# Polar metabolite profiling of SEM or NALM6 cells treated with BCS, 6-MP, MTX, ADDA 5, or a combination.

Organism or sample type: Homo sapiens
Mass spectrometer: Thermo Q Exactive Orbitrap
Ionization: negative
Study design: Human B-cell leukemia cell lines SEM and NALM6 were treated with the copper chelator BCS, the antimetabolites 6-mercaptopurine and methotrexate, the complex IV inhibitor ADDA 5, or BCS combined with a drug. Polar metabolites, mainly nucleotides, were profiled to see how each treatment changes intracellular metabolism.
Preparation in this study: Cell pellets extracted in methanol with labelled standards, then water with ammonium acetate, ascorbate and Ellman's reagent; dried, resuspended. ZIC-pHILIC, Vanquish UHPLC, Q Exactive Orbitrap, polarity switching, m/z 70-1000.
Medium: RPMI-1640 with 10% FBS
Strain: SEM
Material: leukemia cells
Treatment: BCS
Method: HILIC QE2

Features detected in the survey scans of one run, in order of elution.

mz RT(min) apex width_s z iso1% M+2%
270.942 18.74 2.5e6 29 - - -
310.935 18.74 2.3e6 27 1 5 -
295.907 18.74 2.2e6 29 - - -
206.951 18.74 2.0e6 35 - - -
376.907 18.74 2.0e6 25 - - -
416.899 18.74 1.9e6 23 - - -
164.965 18.74 1.5e6 33 - - -
277.925 18.74 1.4e6 29 - - -
897.707 18.74 1.4e6 25 - - -
970.686 18.74 1.2e6 20 - - -
908.711 18.74 1.2e6 23 - - -
950.690 18.74 1.1e6 19 - - -
482.871 18.74 1.0e6 23 - - -
189.944 18.74 1.0e6 32 - - -
171.961 18.74 8.8e5 32 - - -
295.405 18.74 8.1e5 22 - - -
162.967 18.74 7.8e5 35 - - -
666.282 18.74 7.5e5 17 2 67 -
739.261 18.74 6.6e5 19 - - -
732.094 18.74 6.0e5 16 - - -
228.941 18.74 5.9e5 20 - - -
362.891 18.74 5.9e5 26 - - -
91.639 18.74 5.5e5 22 - - -
825.229 18.74 5.2e5 23 - - -
754.086 18.74 5.1e5 22 - - -
767.417 18.74 5.0e5 19 - - -
244.963 18.74 4.6e5 23 - - -
895.371 18.74 4.6e5 23 - - -
334.913 18.74 4.3e5 25 - - -
225.969 18.74 4.0e5 3 - - -
449.861 18.74 3.8e5 21 - - -
188.931 18.74 3.1e5 10 - - -
375.923 18.74 3.0e5 22 - - -
489.853 18.74 2.8e5 19 - - -
966.016 18.74 2.1e5 6 - - -
560.317 18.76 5.7e5 19 - - -
140.979 18.76 2.5e6 25 - - -
368.384 18.76 2.2e6 22 - - -
80.012 18.76 1.7e6 36 - - -
931.696 18.76 8.3e5 22 1 45 -
686.280 18.76 7.8e5 19 - - -
772.248 18.76 6.2e5 19 - - -
548.829 18.76 4.6e5 20 - - -
580.313 18.76 4.1e5 14 - - -
420.864 18.76 3.5e5 19 - - -
588.836 18.76 3.2e5 19 - - -
759.763 18.76 2.4e5 17 - - -
400.655 18.76 1.9e5 26 - - -
294.769 18.76 1.9e5 25 - - -
367.906 18.76 1.7e5 16 - - -
334.880 18.78 2.6e5 30 - - -
348.388 18.79 2.3e6 25 - - -
203.987 18.79 1.2e6 33 - - -
162.968 18.79 9.7e5 33 - - -
838.060 18.79 7.7e5 13 - - -
162.906 18.79 4.8e5 26 - - -
402.884 18.79 4.6e5 25 - - -
315.402 18.79 4.1e5 3 - - -
400.890 18.79 3.7e5 23 - - -
294.890 18.79 3.1e5 13 - - -
866.725 18.79 2.3e5 13 - - -
440.892 18.79 2.2e5 25 - - -
228.923 18.81 6.7e5 23 - - -
224.907 18.81 1.7e5 7 - - -
484.851 18.83 3.1e5 19 - - -
400.846 18.83 2.7e5 10 - - -
164.979 18.84 5.3e5 38 - - -
122.964 18.84 3.2e5 7 - - -
162.971 18.84 2.7e5 23 - - -
898.208 18.84 2.4e5 9 2 94 -
124.003 18.84 2.1e5 29 - - -
123.972 18.86 5.7e5 35 - - -
163.017 18.88 3.7e5 16 - - -
122.965 18.88 2.7e5 17 - - -
228.843 18.88 2.1e5 5 - - -
103.414 18.88 1.7e5 4 - - -
188.931 18.91 2.6e5 9 - - -
832.715 19.13 2.1e5 7 - - -
118.943 19.13 1.9e5 34 - - -
852.714 19.13 1.8e5 9 - - -
799.730 19.13 1.8e5 9 1 37 -
408.855 19.15 4.7e5 7 1 14 -
673.769 19.15 2.9e5 7 1 15 -
640.782 19.15 2.6e5 8 - - -
726.750 19.15 2.5e5 7 - - -
779.734 19.15 2.5e5 6 - - -
746.747 19.15 2.1e5 9 1 20 -
620.786 19.15 1.9e5 9 1 27 -
693.765 19.17 2.5e5 7 - - -
840.704 19.18 3.8e5 7 - - -
375.869 19.18 3.6e5 9 - - -
562.800 19.18 3.1e5 9 1 7 -
946.669 19.18 2.8e5 7 - - -
734.737 19.18 2.6e5 9 - - -
355.873 19.20 4.4e5 7 - - -
628.773 19.20 4.2e5 7 1 13 10
310.878 19.20 2.4e6 12 1 3 7
350.870 19.20 1.7e6 11 1 5 6
416.842 19.20 1.7e6 9 1 6 5
456.835 19.20 8.0e5 10 1 7 -
522.806 19.20 4.9e5 10 1 8 11
284.898 19.20 2.4e5 11 - - -
363.860 19.22 1.7e5 9 1 16 -
644.746 19.23 2.7e5 6 1 21 11
750.713 19.23 2.5e5 8 - - -
856.678 19.23 2.4e5 8 - - -
578.774 19.23 1.8e5 8 1 15 19
872.652 19.23 1.8e5 8 - - -
424.829 19.25 2.0e5 6 1 32 -
94.981 19.25 2.1e6 24 - - -
432.816 19.25 8.8e5 9 1 6 12
472.809 19.25 5.1e5 9 1 6 13
538.780 19.25 3.3e5 8 1 5 19
660.720 19.27 2.1e5 6 1 19 20
178.935 19.28 2.7e6 17 1 1 6
366.844 19.28 9.9e5 10 1 4 12
488.782 19.30 3.9e5 9 1 5 -
554.755 19.30 2.6e5 8 - - -
182.932 19.30 1.0e6 23 - - -
448.790 19.30 6.4e5 11 1 8 20
326.852 19.32 1.5e6 12 1 4 13
570.729 19.32 2.5e5 9 1 7 30
260.880 19.33 2.4e6 18 1 3 14
382.818 19.33 8.1e5 12 - - -
504.756 19.33 3.7e5 11 1 4 27
384.816 19.33 1.8e5 12 - - -
586.703 19.35 2.1e5 14 - - -
95.986 19.36 1.5e6 9 - - -
342.826 19.38 1.5e6 18 1 4 -
464.764 19.38 5.6e5 15 1 9 31
161.959 19.38 2.2e5 24 - - -
156.953 19.38 1.8e5 26 - - -
72.970 19.41 1.7e6 12 - - -
194.909 19.41 6.6e5 24 - - -
80.965 19.43 4.7e5 8 - - -
276.854 19.46 2.2e6 24 1 3 21
222.886 19.46 8.9e5 24 1 3 -
618.652 19.46 2.0e5 31 - - -
360.798 19.48 3.7e5 29 - - -
95.986 19.48 1.8e6 15 - - -
139.977 19.48 1.3e6 32 - - -
414.766 19.48 6.5e5 29 1 5 34
536.704 19.48 2.5e5 34 - - -
154.917 19.51 1.6e6 26 - - -
358.800 19.51 1.3e6 29 - - -
336.818 19.51 2.1e5 20 - - -
376.772 19.53 2.5e5 23 - - -
160.951 19.53 2.2e6 35 - - -
198.906 19.53 1.4e6 26 - - -
292.828 19.53 1.2e6 23 - - -
118.959 19.53 5.3e5 32 - - -
294.826 19.53 3.5e5 23 - - -
200.904 19.53 2.1e5 24 - - -
162.949 19.53 1.7e5 34 - - -
496.712 19.56 4.9e5 28 - - -
156.915 19.56 2.3e5 23 - - -
374.774 19.60 7.6e5 24 - - -
512.686 19.60 2.0e5 20 1 7 59
430.740 19.61 3.0e5 25 - - -
498.710 19.63 2.0e5 28 - - -
552.678 19.63 1.7e5 25 1 7 51
